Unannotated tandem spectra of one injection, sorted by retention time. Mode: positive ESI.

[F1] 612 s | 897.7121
strong (>30%): 897.713
medium (5-30%): 349.234 829.683 895.709 643.479 350.239 615.450 827.672 894.726 828.668 617.485 645.497
weak (<5%): 811.600 325.233 672.509 335.153 669.511 669.464 337.214 797.611 832.592 644.472

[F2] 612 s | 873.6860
strong (>30%): 873.696 871.703
medium (5-30%): 349.234 617.445 325.239 325.220 617.489 241.109 615.466 869.722 619.470 535.369 643.492 871.494 353.240 591.438
weak (<5%): 591.319 351.243 353.274 870.729 349.150 870.690

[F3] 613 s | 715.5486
strong (>30%): 715.549
medium (5-30%): 461.320 459.299 571.477 433.292 167.070 549.486 713.531 439.342
weak (<5%): 550.487 487.339 488.339 571.440 437.338 127.084 462.301 411.310 434.293 460.310 95.095 135.121 139.040

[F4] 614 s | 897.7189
strong (>30%): 897.715
medium (5-30%): 349.236 829.693 895.718 643.486 617.477 350.243 831.682 827.670 641.442
weak (<5%): 641.486 325.217 811.590 895.665 830.569 830.714 893.699 615.462 644.480 241.103 351.221 769.440

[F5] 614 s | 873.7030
strong (>30%): 873.696 871.701
medium (5-30%): 349.232 241.108 325.236 615.469 323.222 617.447 870.715 643.481 645.444 741.521 871.480 535.350 616.420 806.657 323.198 619.488 591.470 292.206 643.428 869.675

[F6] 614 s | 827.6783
strong (>30%): 827.679
medium (5-30%): 645.480 571.438 293.210 825.637 599.458 573.438 291.188 600.463 559.476 307.227 561.331 305.215 158.969 319.227 558.420 824.603 226.948 769.450 689.544 574.459 146.980

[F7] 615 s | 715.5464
strong (>30%): 715.542
medium (5-30%): 571.469 461.323 167.071 459.307 439.327 433.291 549.492 437.310 433.268 572.470 550.490 713.540
weak (<5%): 713.626 462.329 440.351 411.304 239.243 549.416 465.358 109.109 460.317

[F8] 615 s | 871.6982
strong (>30%): 871.698
medium (5-30%): 349.233 869.702 868.702 867.697 241.106 615.457 617.464 643.507 643.444 325.214 869.579 617.495 588.445 350.250 323.221 535.347 727.553 619.481
weak (<5%): 803.599 563.379 351.235

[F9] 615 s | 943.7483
strong (>30%): 943.752 941.736
medium (5-30%): 367.241 940.773 939.752 226.955 661.497 365.228 939.704 689.526 940.723 939.656 784.602 873.692 659.487 687.500 375.246 389.232 158.965 216.926 874.693 688.546

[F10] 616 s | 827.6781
strong (>30%): 827.674
medium (5-30%): 825.641 293.216 319.224 689.536 291.194 279.229 253.098 216.929 646.489 109.109 550.463 239.239 573.435 823.644 571.442 585.434 362.920 769.481 727.517 146.971 305.213

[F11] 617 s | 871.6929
strong (>30%): 871.698 349.237
medium (5-30%): 868.701 869.726 869.651 867.703 615.458 643.494 867.653 325.227 617.472 616.465 868.597 615.418 325.198 241.102 350.238 619.498 587.419 535.360 869.556
weak (<5%): 591.491

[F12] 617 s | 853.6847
strong (>30%): 853.688
medium (5-30%): 291.196 319.219 305.195 715.529 600.472 599.477 573.450 320.229 601.458 585.451 598.443 597.444 851.626 611.471 851.574 613.509 625.391 851.517 265.244 321.236
weak (<5%): 587.450

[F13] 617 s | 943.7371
strong (>30%): 943.745 941.736
medium (5-30%): 940.765 367.241 939.760 367.212 368.240 940.722 689.528 806.634 661.504 659.486 713.547 690.523 729.561 503.375 873.735 939.664 531.343 226.943 872.698 657.467

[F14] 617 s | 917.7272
strong (>30%): 917.734 915.716 914.729 913.724
medium (5-30%): 914.675 715.526 158.969 913.674 367.243 913.786 853.699 226.950 854.696 661.498 913.637 365.223 915.521 660.527 309.173 657.505 743.535 577.514

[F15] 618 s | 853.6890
strong (>30%): 853.691
medium (5-30%): 291.196 305.210 599.472 571.432 292.187 851.665 600.466 715.539 319.215 293.212 597.449 627.514 598.447 585.428 601.476
weak (<5%): 306.226 716.499 586.434 307.228 613.474 599.420

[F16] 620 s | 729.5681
strong (>30%): 729.563
medium (5-30%): 727.531 727.565 685.427 686.452 184.072 475.328 473.317 591.497 447.296 685.332 487.328 479.374 158.962 558.453 153.055 195.103 475.253 445.294 592.469 686.418 109.109

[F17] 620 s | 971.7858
strong (>30%): 969.772
medium (5-30%): 367.242 687.516 362.928 226.956 968.741 969.668 395.268 969.629 365.220 715.558 967.764 901.591 969.530 577.404 337.224 395.186 113.071 687.475 368.254 216.928 903.721

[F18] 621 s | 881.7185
strong (>30%): 881.714 879.703 797.628 879.641 783.617
medium (5-30%): 769.586 769.531 867.698 743.582 627.465 216.922 643.479 239.235 757.600 613.449 335.219 784.608 305.211 599.474 755.588 629.495 295.115

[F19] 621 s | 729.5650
strong (>30%): 729.565
medium (5-30%): 686.445 184.077 727.548 685.410 475.335 501.350 549.473 453.352 451.327 447.295 135.006
weak (<5%): 474.317 181.087 167.064 558.445 545.464 592.501 551.468 727.446 591.477 572.500

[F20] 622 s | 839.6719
strong (>30%): 839.668
medium (5-30%): 291.188 293.211 585.454 317.205 611.442 226.954 701.523 837.657 289.179 319.216 836.661 586.435 318.214 549.474 265.175 588.458 612.468
weak (<5%): 279.158 583.443 599.491 239.089

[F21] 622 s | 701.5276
strong (>30%): 701.530 226.951
medium (5-30%): 181.085 599.502 445.265 577.535 475.344 523.474 425.327 447.285 578.503 453.367 476.340 545.465 239.249 423.299 324.304 419.271 545.416 699.501 699.636 125.135

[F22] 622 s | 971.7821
strong (>30%): 971.782 969.763
medium (5-30%): 226.957 365.221 969.555 367.240 967.730 968.750 695.476 294.929 689.547 901.674 367.188 226.927 967.780 703.548 158.968 690.509 393.267 836.678 368.225 687.491

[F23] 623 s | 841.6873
strong (>30%): 841.681 839.663
medium (5-30%): 291.195 317.203 293.205 587.451 585.432 559.409 588.475 226.955 583.433 703.539 318.202 584.429 265.170 293.109 589.451 295.184 599.475 321.244 545.449
weak (<5%): 319.232

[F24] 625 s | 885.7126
strong (>30%): 885.719 883.702 783.601
medium (5-30%): 797.619 882.718 882.688 629.467 755.561 867.690 769.573 337.224 798.613 671.533 817.688 603.463 883.613 505.350 309.199 643.481 784.625 631.443 771.576

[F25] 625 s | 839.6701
strong (>30%): 839.673 226.953
medium (5-30%): 291.195 317.202 583.430 836.664 585.443 293.209 321.229 837.668 587.455 319.217 559.358 557.406 837.594 584.439 559.435 611.457 701.526 561.455 158.968 295.183

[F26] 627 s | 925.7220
strong (>30%): 923.732 925.733
medium (5-30%): 349.236 641.470 226.952 349.208 377.231 855.705 351.222 669.505 671.480 859.712 799.614 627.497 667.493 267.123 669.472 673.505 856.660 856.719 856.589 729.551

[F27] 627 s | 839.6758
strong (>30%): 839.674
medium (5-30%): 291.195 226.954 836.655 293.206 289.175 583.408 362.929 321.237 585.445 837.613 837.678 317.208 291.152 561.425 586.440 319.216 237.104 587.392 587.483
weak (<5%): 613.476 585.304

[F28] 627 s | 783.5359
strong (>30%): 715.548 716.562 715.494
medium (5-30%): 781.604 717.568 577.519 184.079 599.505 433.282 459.316 600.517 437.330 715.444 226.951 265.260 139.033 176.075 717.415 577.232 577.474 717.477

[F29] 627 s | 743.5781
strong (>30%): 743.581 741.559
medium (5-30%): 549.486 195.102 459.304 489.323 489.355 741.493 461.329 603.537 625.491 461.287 515.334 223.129 571.451 550.490 377.239 200.949
weak (<5%): 193.054 460.318 459.262 516.347

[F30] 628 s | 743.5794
strong (>30%): 743.576 741.563
medium (5-30%): 487.341 459.307 603.525 139.039 195.101 437.335 459.275 549.481 336.916 489.375 270.975 515.385 515.338
weak (<5%): 461.309 489.345 625.491 461.340 604.552 437.201 167.070

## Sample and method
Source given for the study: animalia
MS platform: maXis
Preparation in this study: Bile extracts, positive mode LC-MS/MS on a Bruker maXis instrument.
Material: bile
Method: positive mode LC-MS/MS, maXis
Study: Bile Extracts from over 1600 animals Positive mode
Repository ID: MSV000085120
